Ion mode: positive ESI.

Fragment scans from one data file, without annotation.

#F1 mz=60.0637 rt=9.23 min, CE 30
strong (>30%): 43.0178 60.0636
medium (5-30%): 42.0338

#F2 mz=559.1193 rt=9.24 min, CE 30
strong (>30%): 559.1190
medium (5-30%): 229.1301 229.1442
weak (<5%): 89.0596

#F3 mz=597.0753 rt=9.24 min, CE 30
strong (>30%): 229.1300 597.0745

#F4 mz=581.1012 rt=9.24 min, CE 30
strong (>30%): 581.1011
medium (5-30%): 229.1117 229.1208 229.1361 229.1427

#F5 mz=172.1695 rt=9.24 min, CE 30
strong (>30%): 172.1696
medium (5-30%): 57.0699 72.0808

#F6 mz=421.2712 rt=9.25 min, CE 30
strong (>30%): 98.9842 120.0807 155.0104 229.1234 239.1491 421.2752

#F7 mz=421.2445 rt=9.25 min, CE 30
strong (>30%): 120.0807 155.0107 421.2437
medium (5-30%): 84.0807 144.1019

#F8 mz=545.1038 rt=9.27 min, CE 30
strong (>30%): 545.1031
medium (5-30%): 229.1225 229.1388

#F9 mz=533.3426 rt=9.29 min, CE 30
strong (>30%): 229.1299 392.3235 533.3435
medium (5-30%): 62.0601 515.3326

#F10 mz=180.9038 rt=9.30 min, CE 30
strong (>30%): 180.9041
medium (5-30%): 181.0973 181.1335

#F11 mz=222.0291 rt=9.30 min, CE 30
strong (>30%): 163.1229 222.0294
medium (5-30%): 86.0964 162.9557 176.1072

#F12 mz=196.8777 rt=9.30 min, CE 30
strong (>30%): 179.1180 196.8778

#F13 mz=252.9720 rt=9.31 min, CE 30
strong (>30%): 229.1249 229.1299 229.1349
medium (5-30%): 229.1189 229.1407 252.9719

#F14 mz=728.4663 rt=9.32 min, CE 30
strong (>30%): 728.4654
medium (5-30%): 227.1135 229.1138 229.1207 229.1236 229.1369 229.1411 229.1483
weak (<5%): 357.1873

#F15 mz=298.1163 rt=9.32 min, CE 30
strong (>30%): 136.0618 229.1298 298.1166

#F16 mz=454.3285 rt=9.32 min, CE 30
strong (>30%): 104.1067 229.1324

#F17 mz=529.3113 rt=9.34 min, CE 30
strong (>30%): 105.0698 229.1300 229.1355 529.3130

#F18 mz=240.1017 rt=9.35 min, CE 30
strong (>30%): 240.1019
medium (5-30%): 72.0808 229.1300
weak (<5%): 169.0974

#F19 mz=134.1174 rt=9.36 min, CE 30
strong (>30%): 134.1174
medium (5-30%): 60.0808

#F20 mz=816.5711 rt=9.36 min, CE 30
strong (>30%): 631.5635
medium (5-30%): 95.0855 229.1087 229.1341 816.5711

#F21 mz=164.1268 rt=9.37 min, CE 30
strong (>30%): 102.0912 164.1279
medium (5-30%): 58.0651

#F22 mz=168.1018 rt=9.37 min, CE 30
strong (>30%): 168.1021
medium (5-30%): 168.0770

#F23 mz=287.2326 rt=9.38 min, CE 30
strong (>30%): 184.1695 229.1229 229.1261 229.1332 229.1349 229.1391 252.1958 269.2222 270.2063 287.2328

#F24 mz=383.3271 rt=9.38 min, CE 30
strong (>30%): 84.0807 229.1250 383.3275
medium (5-30%): 130.0865 229.1408

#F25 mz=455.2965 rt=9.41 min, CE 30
strong (>30%): 229.1298
medium (5-30%): 455.2952

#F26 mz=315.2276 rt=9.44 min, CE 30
strong (>30%): 212.1647
medium (5-30%): 229.1266 315.2279

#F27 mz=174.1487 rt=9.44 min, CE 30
strong (>30%): 174.1489
medium (5-30%): 74.0600

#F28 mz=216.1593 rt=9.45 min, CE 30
strong (>30%): 116.0704 216.1593
medium (5-30%): 76.0392

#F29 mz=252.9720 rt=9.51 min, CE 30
strong (>30%): 229.1271 229.1341 252.9718
medium (5-30%): 229.1181 229.1375

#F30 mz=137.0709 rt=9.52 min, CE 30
strong (>30%): 137.0710
medium (5-30%): 94.0650

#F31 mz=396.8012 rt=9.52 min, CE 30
strong (>30%): 114.0913 396.8010

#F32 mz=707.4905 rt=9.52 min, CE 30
strong (>30%): 229.1300 707.4902

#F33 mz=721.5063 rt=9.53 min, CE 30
strong (>30%): 229.1239 229.1327
medium (5-30%): 229.1372 229.1398 721.5027

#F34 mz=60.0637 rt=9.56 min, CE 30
strong (>30%): 43.0178 60.0636
medium (5-30%): 42.0338 43.0372
weak (<5%): 44.0495

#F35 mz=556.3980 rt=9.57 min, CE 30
strong (>30%): 89.0597 104.1069 133.0860 229.1297 371.2271

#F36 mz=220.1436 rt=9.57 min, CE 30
strong (>30%): 85.0283 86.0317 87.0324 220.1442

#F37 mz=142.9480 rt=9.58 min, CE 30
strong (>30%): 72.0807 98.0963 100.1118 115.1231 124.9376 125.0710 142.9482

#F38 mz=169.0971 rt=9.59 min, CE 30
strong (>30%): 123.0919 151.0868 169.0970

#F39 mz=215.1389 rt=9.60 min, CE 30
strong (>30%): 72.0808 198.1124 215.1390

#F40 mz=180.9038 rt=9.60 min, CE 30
strong (>30%): 180.9040

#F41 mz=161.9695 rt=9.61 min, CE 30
strong (>30%): 162.1127

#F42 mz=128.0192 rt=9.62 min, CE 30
strong (>30%): 70.0651 82.0651 83.0855 86.0599 86.0964 100.0756 111.0917
medium (5-30%): 55.0542

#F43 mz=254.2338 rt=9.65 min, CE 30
strong (>30%): 84.0807 229.1200 229.1358 254.2339
medium (5-30%): 166.1340

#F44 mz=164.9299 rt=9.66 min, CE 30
strong (>30%): 164.9300
medium (5-30%): 62.9817 93.0697 121.0648

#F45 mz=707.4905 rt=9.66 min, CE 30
strong (>30%): 229.1326 707.4907

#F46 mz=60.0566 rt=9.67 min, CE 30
strong (>30%): 43.0178 60.0561
medium (5-30%): 43.0295 43.0372
weak (<5%): 42.0338 44.0495 45.0573

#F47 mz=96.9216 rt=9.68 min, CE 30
strong (>30%): 70.0651 96.9217
medium (5-30%): 55.0542 56.0494 69.0446 80.0130

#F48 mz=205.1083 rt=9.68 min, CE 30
strong (>30%): 205.1083
medium (5-30%): 149.0234

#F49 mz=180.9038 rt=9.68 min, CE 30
strong (>30%): 180.9039
medium (5-30%): 181.0760 181.0972 181.1335

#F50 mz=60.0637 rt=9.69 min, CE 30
strong (>30%): 43.0178 60.0636
medium (5-30%): 43.0297 43.0372
weak (<5%): 42.0338 44.0495

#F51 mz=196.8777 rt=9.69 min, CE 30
strong (>30%): 179.1180 196.8779
medium (5-30%): 151.1229

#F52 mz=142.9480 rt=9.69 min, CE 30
strong (>30%): 100.1121 125.0709 142.9481
medium (5-30%): 124.9376

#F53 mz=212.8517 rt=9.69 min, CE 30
strong (>30%): 212.8518 213.1023 213.1235

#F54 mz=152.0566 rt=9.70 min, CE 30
strong (>30%): 152.0568
medium (5-30%): 124.0757 134.0601

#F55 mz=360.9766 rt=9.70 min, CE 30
strong (>30%): 229.1353

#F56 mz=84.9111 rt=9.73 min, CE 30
strong (>30%): 84.9111
weak (<5%): 42.0338 44.0495 58.0651

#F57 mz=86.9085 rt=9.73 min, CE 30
strong (>30%): 86.9085
weak (<5%): 42.0338 46.0287 70.0651

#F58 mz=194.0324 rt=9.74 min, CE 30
strong (>30%): 114.0661
medium (5-30%): 194.0327

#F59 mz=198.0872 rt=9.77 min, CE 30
strong (>30%): 152.0818 198.0872

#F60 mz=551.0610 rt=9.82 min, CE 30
strong (>30%): 229.1298

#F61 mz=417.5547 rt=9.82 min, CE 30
strong (>30%): 229.1243 229.1406

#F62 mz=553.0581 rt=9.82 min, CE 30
strong (>30%): 229.1299
medium (5-30%): 229.1211 229.1373

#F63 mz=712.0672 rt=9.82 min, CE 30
strong (>30%): 229.1296

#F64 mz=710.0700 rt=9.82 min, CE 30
strong (>30%): 229.1222 229.1468

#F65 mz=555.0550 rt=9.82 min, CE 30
strong (>30%): 229.1257 229.1321
medium (5-30%): 229.1416 229.1556

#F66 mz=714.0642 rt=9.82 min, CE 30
strong (>30%): 229.1299

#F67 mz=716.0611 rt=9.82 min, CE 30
strong (>30%): 229.1299

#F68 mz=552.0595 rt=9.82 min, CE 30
strong (>30%): 229.1259 229.1297 229.1322 229.1349
medium (5-30%): 105.0699 229.1190 229.1404

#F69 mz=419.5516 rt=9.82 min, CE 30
strong (>30%): 229.1234 229.1311
medium (5-30%): 229.1395

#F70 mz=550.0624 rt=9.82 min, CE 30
strong (>30%): 229.1299

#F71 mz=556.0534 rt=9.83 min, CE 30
strong (>30%): 229.1233 229.1301 229.1351
medium (5-30%): 229.1557

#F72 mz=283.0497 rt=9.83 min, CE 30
strong (>30%): 89.0596 229.1201 229.1363

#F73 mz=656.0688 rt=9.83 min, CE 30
strong (>30%): 229.1300 229.1355

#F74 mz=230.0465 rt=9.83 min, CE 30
strong (>30%): 130.1227
